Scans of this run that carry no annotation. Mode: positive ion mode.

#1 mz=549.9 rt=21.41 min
| m/z | rel. int. |
|---|---|
| 216.6 | 4 |
| 368.6 | 7 |
| 386.1 | 11 |
| 386.8 | 100 |
| 532.5 | 17 |

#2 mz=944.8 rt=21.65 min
| m/z | rel. int. |
|---|---|
| 310.1 | 8 |
| 455.1 | 7 |
| 495.3 | 8 |
| 554.3 | 8 |
| 555.0 | 39 |
| 570.0 | 9 |
| 570.8 | 12 |
| 571.9 | 26 |
| 572.8 | 14 |
| 584.2 | 11 |
| 585.9 | 28 |
| 586.6 | 31 |
| 727.3 | 14 |
| 798.2 | 28 |
| 799.2 | 79 |
| 912.4 | 10 |
| 943.2 | 100 |
| 944.9 | 10 |

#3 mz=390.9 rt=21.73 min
| m/z | rel. int. |
|---|---|
| 148.9 | 100 |
| 162.9 | 5 |
| 166.6 | 51 |
| 260.4 | 18 |
| 278.6 | 75 |

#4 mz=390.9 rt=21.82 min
| m/z | rel. int. |
|---|---|
| 148.9 | 100 |
| 166.7 | 42 |
| 260.4 | 19 |
| 278.6 | 68 |

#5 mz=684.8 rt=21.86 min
| m/z | rel. int. |
|---|---|
| 354.8 | 11 |
| 358.3 | 22 |
| 359.5 | 6 |
| 372.6 | 5 |
| 428.1 | 4 |
| 428.8 | 100 |
| 429.8 | 18 |
| 460.4 | 6 |

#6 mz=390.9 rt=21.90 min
| m/z | rel. int. |
|---|---|
| 148.9 | 100 |
| 166.6 | 50 |
| 180.6 | 5 |
| 260.4 | 23 |
| 278.6 | 77 |

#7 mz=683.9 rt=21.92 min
| m/z | rel. int. |
|---|---|
| 354.8 | 14 |
| 358.4 | 43 |
| 372.5 | 10 |
| 428.7 | 100 |
| 460.4 | 8 |

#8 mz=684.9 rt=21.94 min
| m/z | rel. int. |
|---|---|
| 298.5 | 4 |
| 354.8 | 14 |
| 358.4 | 22 |
| 359.5 | 7 |
| 372.5 | 8 |
| 373.4 | 5 |
| 428.7 | 100 |
| 429.8 | 31 |

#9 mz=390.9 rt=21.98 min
| m/z | rel. int. |
|---|---|
| 148.8 | 100 |
| 166.6 | 54 |
| 180.5 | 4 |
| 260.4 | 18 |
| 278.6 | 73 |

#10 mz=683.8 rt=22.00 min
| m/z | rel. int. |
|---|---|
| 354.8 | 14 |
| 358.4 | 57 |
| 372.5 | 9 |
| 386.4 | 4 |
| 428.7 | 100 |
| 460.3 | 10 |

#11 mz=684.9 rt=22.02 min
| m/z | rel. int. |
|---|---|
| 284.6 | 5 |
| 354.8 | 13 |
| 357.7 | 5 |
| 358.5 | 22 |
| 359.5 | 10 |
| 386.3 | 5 |
| 428.7 | 100 |
| 429.7 | 22 |
| 444.7 | 6 |
| 460.4 | 5 |

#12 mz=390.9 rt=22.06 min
| m/z | rel. int. |
|---|---|
| 112.5 | 6 |
| 148.9 | 100 |
| 162.8 | 6 |
| 166.7 | 54 |
| 180.6 | 8 |
| 259.7 | 5 |
| 260.4 | 28 |
| 277.8 | 5 |
| 278.6 | 66 |

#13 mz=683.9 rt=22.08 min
| m/z | rel. int. |
|---|---|
| 354.8 | 12 |
| 358.4 | 42 |
| 372.5 | 9 |
| 386.4 | 4 |
| 428.7 | 100 |
| 460.3 | 7 |

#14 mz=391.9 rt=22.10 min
| m/z | rel. int. |
|---|---|
| 112.4 | 5 |
| 148.9 | 84 |
| 162.9 | 5 |
| 166.6 | 49 |
| 180.6 | 5 |
| 260.4 | 35 |
| 278.6 | 100 |

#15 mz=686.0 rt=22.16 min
| m/z | rel. int. |
|---|---|
| 284.7 | 5 |
| 354.8 | 8 |
| 355.9 | 10 |
| 356.7 | 6 |
| 358.6 | 22 |
| 359.6 | 15 |
| 360.5 | 13 |
| 372.5 | 7 |
| 373.6 | 7 |
| 428.8 | 77 |
| 429.8 | 100 |
| 430.8 | 69 |
| 460.0 | 6 |
| 460.8 | 6 |
| 667.6 | 5 |

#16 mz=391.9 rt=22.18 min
| m/z | rel. int. |
|---|---|
| 112.6 | 6 |
| 148.9 | 100 |
| 162.8 | 4 |
| 166.6 | 47 |
| 180.6 | 7 |
| 260.4 | 44 |
| 278.0 | 5 |
| 278.7 | 97 |

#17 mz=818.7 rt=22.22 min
| m/z | rel. int. |
|---|---|
| 299.5 | 30 |
| 430.2 | 50 |
| 460.2 | 39 |
| 562.6 | 44 |
| 600.2 | 31 |
| 615.2 | 37 |
| 636.8 | 38 |
| 687.0 | 46 |
| 702.6 | 48 |
| 723.5 | 67 |
| 733.8 | 52 |
| 757.5 | 78 |
| 777.1 | 100 |
| 782.0 | 97 |
| 785.1 | 63 |
| 799.7 | 54 |
| 806.5 | 93 |
| 812.2 | 40 |

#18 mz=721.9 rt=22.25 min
| m/z | rel. int. |
|---|---|
| 369.0 | 4 |
| 391.0 | 7 |
| 492.6 | 35 |
| 556.0 | 23 |
| 568.5 | 16 |
| 573.0 | 12 |
| 576.3 | 8 |
| 606.5 | 8 |
| 620.9 | 24 |
| 674.8 | 8 |
| 677.1 | 17 |
| 684.6 | 23 |
| 721.8 | 100 |

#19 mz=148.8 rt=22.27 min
| m/z | rel. int. |
|---|---|
| 115.2 | 4 |
| 116.5 | 100 |
| 134.5 | 33 |
| 148.7 | 67 |

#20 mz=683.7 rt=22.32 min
| m/z | rel. int. |
|---|---|
| 354.8 | 13 |
| 358.4 | 42 |
| 372.4 | 9 |
| 428.7 | 100 |
| 460.4 | 5 |

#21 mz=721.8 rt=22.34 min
| m/z | rel. int. |
|---|---|
| 361.5 | 47 |
| 463.0 | 62 |
| 464.6 | 16 |
| 487.2 | 15 |
| 492.8 | 83 |
| 508.0 | 72 |
| 525.9 | 99 |
| 543.5 | 31 |
| 552.2 | 11 |
| 554.4 | 19 |
| 605.8 | 58 |
| 625.0 | 41 |
| 657.6 | 100 |
| 689.1 | 22 |
| 702.3 | 47 |
| 711.9 | 22 |
| 716.6 | 71 |
| 722.2 | 31 |

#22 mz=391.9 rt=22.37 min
| m/z | rel. int. |
|---|---|
| 148.9 | 92 |
| 162.9 | 4 |
| 166.6 | 54 |
| 180.7 | 4 |
| 258.4 | 5 |
| 260.3 | 48 |
| 278.6 | 100 |

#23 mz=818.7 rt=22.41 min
| m/z | rel. int. |
|---|---|
| 427.9 | 100 |
| 549.3 | 43 |
| 596.6 | 30 |
| 598.8 | 29 |
| 637.0 | 68 |
| 656.4 | 60 |
| 672.1 | 62 |
| 678.3 | 41 |
| 708.0 | 32 |
| 719.8 | 35 |
| 729.0 | 34 |
| 736.7 | 37 |
| 744.9 | 64 |
| 750.0 | 90 |
| 756.4 | 32 |
| 797.2 | 90 |
| 798.2 | 34 |
| 808.7 | 86 |

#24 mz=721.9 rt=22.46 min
| m/z | rel. int. |
|---|---|
| 388.8 | 19 |
| 420.6 | 96 |
| 525.7 | 52 |
| 582.1 | 8 |
| 603.5 | 35 |
| 609.0 | 60 |
| 609.6 | 26 |
| 635.8 | 8 |
| 658.2 | 9 |
| 663.2 | 21 |
| 689.4 | 27 |
| 703.7 | 28 |
| 705.0 | 6 |
| 708.1 | 52 |
| 722.2 | 100 |

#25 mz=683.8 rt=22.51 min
| m/z | rel. int. |
|---|---|
| 284.5 | 4 |
| 340.9 | 4 |
| 354.7 | 11 |
| 358.4 | 41 |
| 372.5 | 6 |
| 386.4 | 4 |
| 428.7 | 100 |
| 460.3 | 8 |

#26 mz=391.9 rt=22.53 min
| m/z | rel. int. |
|---|---|
| 148.9 | 97 |
| 166.6 | 39 |
| 259.7 | 5 |
| 260.4 | 41 |
| 277.9 | 6 |
| 278.6 | 100 |

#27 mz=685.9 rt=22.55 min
| m/z | rel. int. |
|---|---|
| 284.7 | 5 |
| 354.8 | 8 |
| 355.8 | 8 |
| 356.7 | 4 |
| 358.5 | 27 |
| 359.5 | 18 |
| 360.5 | 7 |
| 372.4 | 7 |
| 373.5 | 6 |
| 428.8 | 45 |
| 429.7 | 100 |
| 430.8 | 35 |
| 460.3 | 6 |
| 461.4 | 5 |

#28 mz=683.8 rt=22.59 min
| m/z | rel. int. |
|---|---|
| 284.6 | 4 |
| 354.8 | 15 |
| 358.4 | 43 |
| 372.4 | 10 |
| 428.7 | 100 |
| 460.3 | 8 |

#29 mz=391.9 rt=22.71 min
| m/z | rel. int. |
|---|---|
| 112.6 | 4 |
| 148.9 | 71 |
| 162.9 | 6 |
| 166.7 | 36 |
| 259.3 | 4 |
| 260.3 | 34 |
| 278.6 | 100 |

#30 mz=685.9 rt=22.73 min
| m/z | rel. int. |
|---|---|
| 268.9 | 4 |
| 284.6 | 6 |
| 354.8 | 15 |
| 355.7 | 13 |
| 356.8 | 7 |
| 358.4 | 32 |
| 359.4 | 19 |
| 360.4 | 12 |
| 370.9 | 4 |
| 372.7 | 8 |
| 428.8 | 76 |
| 429.8 | 100 |
| 430.8 | 45 |
| 460.4 | 5 |
| 461.5 | 7 |

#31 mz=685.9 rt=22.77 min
| m/z | rel. int. |
|---|---|
| 354.7 | 8 |
| 355.7 | 10 |
| 356.8 | 4 |
| 358.5 | 24 |
| 359.5 | 19 |
| 360.4 | 10 |
| 372.5 | 9 |
| 428.7 | 65 |
| 429.8 | 100 |
| 430.8 | 33 |
| 460.4 | 5 |
| 461.4 | 9 |

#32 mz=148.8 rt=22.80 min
| m/z | rel. int. |
|---|---|
| 101.6 | 5 |
| 115.8 | 14 |
| 116.5 | 100 |
| 129.6 | 13 |
| 134.5 | 23 |
| 148.7 | 37 |

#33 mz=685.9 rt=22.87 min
| m/z | rel. int. |
|---|---|
| 354.7 | 8 |
| 355.8 | 11 |
| 356.8 | 6 |
| 358.4 | 17 |
| 359.5 | 23 |
| 360.5 | 9 |
| 372.6 | 6 |
| 373.5 | 6 |
| 428.8 | 58 |
| 429.8 | 100 |
| 430.7 | 37 |
| 460.3 | 5 |
| 461.3 | 6 |

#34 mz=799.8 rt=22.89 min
| m/z | rel. int. |
|---|---|
| 424.9 | 47 |
| 478.1 | 62 |
| 488.8 | 15 |
| 527.1 | 83 |
| 603.9 | 40 |
| 650.6 | 36 |
| 675.3 | 97 |
| 682.3 | 28 |
| 693.0 | 13 |
| 740.0 | 23 |
| 755.7 | 100 |
| 761.0 | 21 |
| 778.3 | 20 |
| 781.0 | 21 |
| 783.1 | 22 |
| 785.3 | 95 |
| 790.2 | 47 |

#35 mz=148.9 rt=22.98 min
| m/z | rel. int. |
|---|---|
| 116.5 | 100 |
| 134.4 | 24 |
| 148.9 | 30 |

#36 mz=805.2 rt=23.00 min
| m/z | rel. int. |
|---|---|
| 264.6 | 5 |
| 298.4 | 6 |
| 413.0 | 100 |
| 413.9 | 82 |
| 415.0 | 6 |
| 609.5 | 5 |
| 658.4 | 11 |
| 715.5 | 5 |
| 731.2 | 23 |
| 754.7 | 19 |
| 755.7 | 10 |
| 759.2 | 18 |
| 786.3 | 8 |
| 789.6 | 6 |
| 790.5 | 4 |
| 805.2 | 14 |

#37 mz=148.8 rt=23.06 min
| m/z | rel. int. |
|---|---|
| 116.6 | 100 |
| 129.8 | 6 |
| 134.3 | 19 |
| 148.9 | 32 |

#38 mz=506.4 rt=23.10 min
| m/z | rel. int. |
|---|---|
| 181.6 | 41 |
| 280.2 | 41 |
| 282.9 | 46 |
| 333.9 | 25 |
| 335.9 | 50 |
| 349.0 | 89 |
| 350.6 | 29 |
| 353.9 | 18 |
| 369.6 | 60 |
| 374.4 | 52 |
| 376.6 | 28 |
| 386.9 | 19 |
| 424.8 | 33 |
| 445.5 | 33 |
| 478.4 | 25 |
| 489.0 | 23 |
| 495.9 | 24 |
| 506.1 | 100 |

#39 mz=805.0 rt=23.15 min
| m/z | rel. int. |
|---|---|
| 412.9 | 67 |
| 414.0 | 100 |
| 607.2 | 7 |
| 705.6 | 7 |
| 755.1 | 7 |
| 766.0 | 4 |
| 782.7 | 4 |
| 786.8 | 6 |
| 793.6 | 7 |

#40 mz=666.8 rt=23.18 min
| m/z | rel. int. |
|---|---|
| 353.0 | 18 |
| 366.0 | 36 |
| 490.7 | 31 |
| 492.8 | 41 |
| 494.2 | 45 |
| 497.1 | 47 |
| 545.6 | 59 |
| 549.0 | 13 |
| 584.0 | 57 |
| 629.9 | 13 |
| 635.0 | 26 |
| 649.7 | 13 |
| 657.6 | 100 |

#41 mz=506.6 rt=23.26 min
| m/z | rel. int. |
|---|---|
| 228.2 | 26 |
| 245.3 | 20 |
| 252.6 | 65 |
| 316.5 | 31 |
| 352.4 | 64 |
| 367.5 | 100 |
| 371.1 | 25 |
| 385.0 | 25 |
| 390.8 | 30 |
| 393.7 | 22 |
| 394.5 | 68 |
| 407.2 | 14 |
| 411.1 | 18 |
| 441.4 | 40 |
| 459.0 | 16 |
| 476.0 | 25 |
| 478.7 | 21 |
| 493.6 | 11 |

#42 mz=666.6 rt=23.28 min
| m/z | rel. int. |
|---|---|
| 298.1 | 94 |
| 342.8 | 85 |
| 398.8 | 34 |
| 404.1 | 64 |
| 413.2 | 15 |
| 417.2 | 59 |
| 458.4 | 31 |
| 468.7 | 32 |
| 477.5 | 75 |
| 484.9 | 27 |
| 491.4 | 29 |
| 516.5 | 45 |
| 518.9 | 19 |
| 522.2 | 55 |
| 619.6 | 32 |
| 637.1 | 11 |
| 649.4 | 16 |
| 651.5 | 100 |

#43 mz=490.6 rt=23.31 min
| m/z | rel. int. |
|---|---|
| 266.5 | 39 |
| 294.7 | 10 |
| 298.2 | 18 |
| 310.3 | 13 |
| 361.9 | 10 |
| 370.7 | 7 |
| 372.3 | 17 |
| 376.8 | 8 |
| 377.9 | 37 |
| 378.7 | 100 |
| 386.1 | 21 |
| 407.8 | 7 |
| 410.0 | 61 |
| 419.1 | 20 |
| 421.8 | 18 |
| 434.6 | 15 |
| 450.2 | 12 |
| 471.9 | 9 |

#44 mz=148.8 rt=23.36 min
| m/z | rel. int. |
|---|---|
| 101.6 | 4 |
| 116.6 | 100 |
| 129.6 | 6 |
| 133.7 | 7 |
| 134.5 | 30 |
| 148.7 | 48 |

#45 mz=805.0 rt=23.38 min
| m/z | rel. int. |
|---|---|
| 413.0 | 96 |
| 414.0 | 100 |
| 805.2 | 10 |

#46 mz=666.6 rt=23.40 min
| m/z | rel. int. |
|---|---|
| 227.0 | 15 |
| 413.0 | 9 |
| 438.2 | 32 |
| 471.1 | 100 |
| 535.4 | 27 |
| 549.9 | 21 |
| 554.9 | 64 |
| 597.9 | 9 |
| 602.8 | 54 |
| 612.6 | 8 |
| 620.2 | 6 |
| 620.8 | 48 |
| 638.9 | 8 |
| 647.9 | 15 |
| 649.0 | 20 |
| 650.9 | 22 |

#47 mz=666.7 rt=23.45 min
| m/z | rel. int. |
|---|---|
| 500.6 | 45 |
| 570.5 | 90 |
| 583.7 | 13 |
| 603.2 | 18 |
| 621.4 | 24 |
| 637.5 | 34 |
| 641.6 | 16 |
| 648.2 | 20 |
| 649.3 | 100 |
| 663.6 | 32 |
| 667.0 | 35 |

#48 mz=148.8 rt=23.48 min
| m/z | rel. int. |
|---|---|
| 116.5 | 100 |
| 133.9 | 9 |
| 134.6 | 24 |
| 148.8 | 48 |

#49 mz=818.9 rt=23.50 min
| m/z | rel. int. |
|---|---|
| 400.7 | 20 |
| 499.5 | 28 |
| 594.7 | 15 |
| 673.9 | 15 |
| 676.8 | 51 |
| 687.3 | 22 |
| 701.9 | 36 |
| 705.2 | 16 |
| 709.5 | 16 |
| 729.2 | 27 |
| 730.2 | 21 |
| 767.1 | 22 |
| 772.0 | 13 |
| 783.0 | 100 |
| 800.8 | 13 |
| 804.0 | 42 |
| 808.9 | 26 |
| 812.1 | 18 |

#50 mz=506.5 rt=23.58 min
| m/z | rel. int. |
|---|---|
| 236.7 | 18 |
| 258.9 | 26 |
| 259.5 | 14 |
| 340.4 | 21 |
| 366.8 | 11 |
| 368.3 | 24 |
| 377.1 | 28 |
| 378.7 | 35 |
| 393.2 | 100 |
| 394.3 | 68 |
| 395.1 | 73 |
| 403.0 | 20 |
| 412.4 | 72 |
| 441.4 | 29 |
| 449.7 | 46 |
| 488.8 | 31 |
| 492.4 | 31 |
| 504.9 | 82 |

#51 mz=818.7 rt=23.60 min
| m/z | rel. int. |
|---|---|
| 455.0 | 8 |
| 537.2 | 19 |
| 542.9 | 17 |
| 583.6 | 83 |
| 593.2 | 28 |
| 596.0 | 20 |
| 610.1 | 54 |
| 659.4 | 28 |
| 666.2 | 29 |
| 672.2 | 11 |
| 672.8 | 23 |
| 703.0 | 17 |
| 745.0 | 15 |
| 757.7 | 42 |
| 765.0 | 53 |
| 771.8 | 43 |
| 783.0 | 97 |
| 800.9 | 100 |

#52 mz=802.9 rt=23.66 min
| m/z | rel. int. |
|---|---|
| 693.1 | 5 |
| 745.0 | 13 |
| 761.9 | 22 |
| 767.0 | 100 |
| 792.2 | 20 |
| 803.3 | 17 |

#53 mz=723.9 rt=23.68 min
| m/z | rel. int. |
|---|---|
| 311.6 | 17 |
| 326.9 | 40 |
| 364.0 | 41 |
| 370.0 | 46 |
| 404.8 | 42 |
| 480.4 | 36 |
| 576.4 | 16 |
| 599.9 | 19 |
| 608.7 | 19 |
| 610.5 | 33 |
| 638.3 | 56 |
| 696.5 | 9 |
| 704.9 | 57 |
| 724.1 | 100 |

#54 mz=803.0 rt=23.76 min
| m/z | rel. int. |
|---|---|
| 302.8 | 11 |
| 348.7 | 29 |
| 534.9 | 6 |
| 587.3 | 47 |
| 651.6 | 27 |
| 653.9 | 56 |
| 668.5 | 13 |
| 683.0 | 8 |
| 706.7 | 48 |
| 744.6 | 34 |
| 767.2 | 100 |
| 797.9 | 27 |

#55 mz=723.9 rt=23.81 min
| m/z | rel. int. |
|---|---|
| 525.1 | 16 |
| 526.4 | 36 |
| 536.7 | 30 |
| 554.4 | 17 |
| 607.6 | 15 |
| 611.9 | 37 |
| 612.5 | 12 |
| 617.1 | 46 |
| 642.0 | 11 |
| 691.4 | 14 |
| 705.1 | 16 |
| 724.3 | 100 |

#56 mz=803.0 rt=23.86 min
| m/z | rel. int. |
|---|---|
| 414.7 | 8 |
| 478.0 | 48 |
| 523.8 | 72 |
| 619.1 | 5 |
| 657.0 | 20 |
| 662.6 | 70 |
| 663.8 | 24 |
| 693.4 | 47 |
| 695.4 | 54 |
| 707.0 | 22 |
| 754.0 | 59 |
| 757.2 | 18 |
| 767.2 | 100 |
| 784.1 | 25 |
| 785.4 | 13 |
| 803.3 | 38 |

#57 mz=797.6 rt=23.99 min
| m/z | rel. int. |
|---|---|
| 419.8 | 26 |
| 497.0 | 16 |
| 668.6 | 42 |
| 682.5 | 100 |
| 683.2 | 57 |
| 685.2 | 23 |
| 703.8 | 6 |
| 710.0 | 15 |
| 713.6 | 12 |
| 759.2 | 56 |
| 776.7 | 20 |
| 779.5 | 41 |
| 782.9 | 59 |

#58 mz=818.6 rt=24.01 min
| m/z | rel. int. |
|---|---|
| 426.8 | 36 |
| 427.8 | 75 |
| 520.2 | 50 |
| 634.7 | 54 |
| 637.8 | 65 |
| 651.9 | 46 |
| 716.8 | 41 |
| 730.5 | 88 |
| 745.4 | 99 |
| 749.3 | 50 |
| 755.1 | 65 |
| 771.7 | 43 |
| 782.1 | 65 |
| 783.0 | 100 |
| 792.9 | 71 |
| 800.5 | 35 |
| 801.3 | 87 |
| 818.3 | 42 |

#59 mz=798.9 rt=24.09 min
| m/z | rel. int. |
|---|---|
| 370.8 | 8 |
| 468.9 | 25 |
| 574.9 | 7 |
| 651.9 | 16 |
| 664.0 | 21 |
| 704.6 | 9 |
| 709.5 | 30 |
| 719.4 | 30 |
| 723.0 | 24 |
| 733.0 | 9 |
| 739.0 | 25 |
| 751.1 | 7 |
| 763.0 | 26 |
| 768.7 | 11 |
| 769.5 | 9 |
| 771.1 | 7 |
| 773.0 | 7 |
| 798.7 | 100 |

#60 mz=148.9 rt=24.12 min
| m/z | rel. int. |
|---|---|
| 115.3 | 4 |
| 116.5 | 100 |
| 134.4 | 44 |
| 148.5 | 64 |

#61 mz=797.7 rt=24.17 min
| m/z | rel. int. |
|---|---|
| 327.7 | 100 |
| 382.3 | 31 |
| 552.4 | 36 |
| 620.2 | 93 |
| 667.3 | 12 |
| 702.6 | 75 |
| 716.5 | 11 |
| 756.7 | 27 |
| 760.0 | 36 |
| 768.8 | 79 |
| 773.8 | 62 |
| 786.0 | 14 |

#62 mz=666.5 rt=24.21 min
| m/z | rel. int. |
|---|---|
| 236.8 | 8 |
| 413.4 | 16 |
| 415.2 | 8 |
| 536.3 | 7 |
| 551.0 | 31 |
| 564.8 | 12 |
| 567.5 | 2 |
| 575.1 | 10 |
| 619.4 | 8 |
| 644.8 | 6 |
| 652.3 | 9 |
| 666.2 | 100 |

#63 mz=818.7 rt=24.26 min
| m/z | rel. int. |
|---|---|
| 426.5 | 41 |
| 446.5 | 60 |
| 475.8 | 31 |
| 511.1 | 52 |
| 535.8 | 62 |
| 562.9 | 100 |
| 635.9 | 62 |
| 640.7 | 52 |
| 661.0 | 38 |
| 677.1 | 35 |
| 700.6 | 37 |
| 704.9 | 51 |
| 714.9 | 35 |
| 753.2 | 40 |
| 754.9 | 55 |
| 771.8 | 43 |
| 773.2 | 49 |
| 785.8 | 66 |

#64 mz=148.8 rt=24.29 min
| m/z | rel. int. |
|---|---|
| 116.5 | 100 |
| 120.9 | 5 |
| 134.3 | 24 |
| 148.7 | 51 |

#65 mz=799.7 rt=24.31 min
| m/z | rel. int. |
|---|---|
| 504.6 | 14 |
| 578.1 | 15 |
| 597.0 | 22 |
| 603.7 | 30 |
| 604.3 | 19 |
| 618.8 | 37 |
| 653.0 | 12 |
| 656.7 | 23 |
| 667.1 | 44 |
| 685.1 | 100 |
| 686.3 | 34 |
| 687.0 | 13 |
| 687.9 | 22 |
| 695.1 | 14 |
| 761.0 | 14 |
| 777.0 | 15 |
| 780.8 | 15 |
| 784.6 | 41 |

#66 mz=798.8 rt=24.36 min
| m/z | rel. int. |
|---|---|
| 542.8 | 17 |
| 635.0 | 16 |
| 662.7 | 31 |
| 670.8 | 17 |
| 678.5 | 29 |
| 682.4 | 36 |
| 685.1 | 100 |
| 686.3 | 29 |
| 715.5 | 25 |
| 749.1 | 22 |
| 750.4 | 22 |
| 768.1 | 20 |
| 781.2 | 26 |
| 782.8 | 18 |
| 788.2 | 18 |
| 789.4 | 26 |
| 793.7 | 15 |
| 799.0 | 21 |

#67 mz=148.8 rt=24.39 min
| m/z | rel. int. |
|---|---|
| 116.6 | 100 |
| 129.7 | 9 |
| 134.5 | 24 |
| 148.8 | 34 |

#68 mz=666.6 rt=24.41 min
| m/z | rel. int. |
|---|---|
| 268.6 | 33 |
| 438.7 | 21 |
| 465.2 | 17 |
| 482.0 | 14 |
| 486.0 | 17 |
| 546.1 | 18 |
| 547.8 | 10 |
| 549.9 | 21 |
| 551.9 | 13 |
| 555.1 | 12 |
| 565.6 | 12 |
| 594.1 | 11 |
| 621.6 | 15 |
| 623.7 | 19 |
| 634.0 | 12 |
| 638.4 | 20 |
| 644.7 | 29 |
| 667.0 | 100 |

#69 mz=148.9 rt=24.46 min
| m/z | rel. int. |
|---|---|
| 73.0 | 7 |
| 115.8 | 7 |
| 116.5 | 100 |
| 134.5 | 43 |
| 148.7 | 41 |

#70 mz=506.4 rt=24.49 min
| m/z | rel. int. |
|---|---|
| 488.1 | 100 |
| 506.2 | 10 |

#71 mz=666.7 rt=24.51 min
| m/z | rel. int. |
|---|---|
| 285.9 | 13 |
| 327.9 | 29 |
| 356.7 | 81 |
| 486.8 | 58 |
| 495.2 | 58 |
| 521.7 | 9 |
| 539.5 | 31 |
| 550.1 | 10 |
| 599.7 | 56 |
| 612.7 | 70 |
| 613.6 | 28 |
| 621.1 | 33 |
| 634.3 | 50 |
| 638.4 | 19 |
| 648.1 | 21 |
| 648.9 | 42 |
| 667.1 | 100 |

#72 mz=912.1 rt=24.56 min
| m/z | rel. int. |
|---|---|
| 504.3 | 2 |
| 520.6 | 1 |
| 521.3 | 2 |
| 522.1 | 30 |
| 535.6 | 3 |
| 537.1 | 1 |
| 537.9 | 2 |
| 539.3 | 8 |
| 552.8 | 3 |
| 553.6 | 19 |
| 717.1 | 3 |
| 782.2 | 9 |
| 800.2 | 31 |
| 910.2 | 2 |
| 912.2 | 100 |

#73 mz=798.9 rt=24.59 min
| m/z | rel. int. |
|---|---|
| 524.4 | 27 |
| 552.0 | 15 |
| 598.9 | 42 |
| 603.3 | 70 |
| 605.2 | 21 |
| 656.0 | 17 |
| 669.6 | 29 |
| 678.5 | 33 |
| 679.6 | 16 |
| 685.5 | 100 |
| 687.4 | 24 |
| 697.3 | 19 |
| 713.5 | 55 |
| 717.8 | 66 |
| 770.8 | 17 |
| 775.4 | 79 |
| 780.2 | 16 |
| 799.1 | 48 |

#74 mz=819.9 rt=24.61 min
| m/z | rel. int. |
|---|---|
| 429.8 | 9 |
| 504.0 | 17 |
| 533.1 | 17 |
| 624.4 | 19 |
| 686.4 | 30 |
| 707.2 | 10 |
| 708.3 | 17 |
| 712.6 | 15 |
| 740.3 | 31 |
| 750.8 | 24 |
| 762.3 | 17 |
| 775.8 | 23 |
| 790.9 | 54 |
| 796.5 | 32 |
| 801.2 | 23 |
| 802.1 | 24 |
| 804.6 | 17 |
| 820.2 | 100 |

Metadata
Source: Pseudomonas aeruginosa
Instrument: LCQ Advantage
Sample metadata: treatment: taurolithocholic acid (TLCA); strain: PA14
Dataset: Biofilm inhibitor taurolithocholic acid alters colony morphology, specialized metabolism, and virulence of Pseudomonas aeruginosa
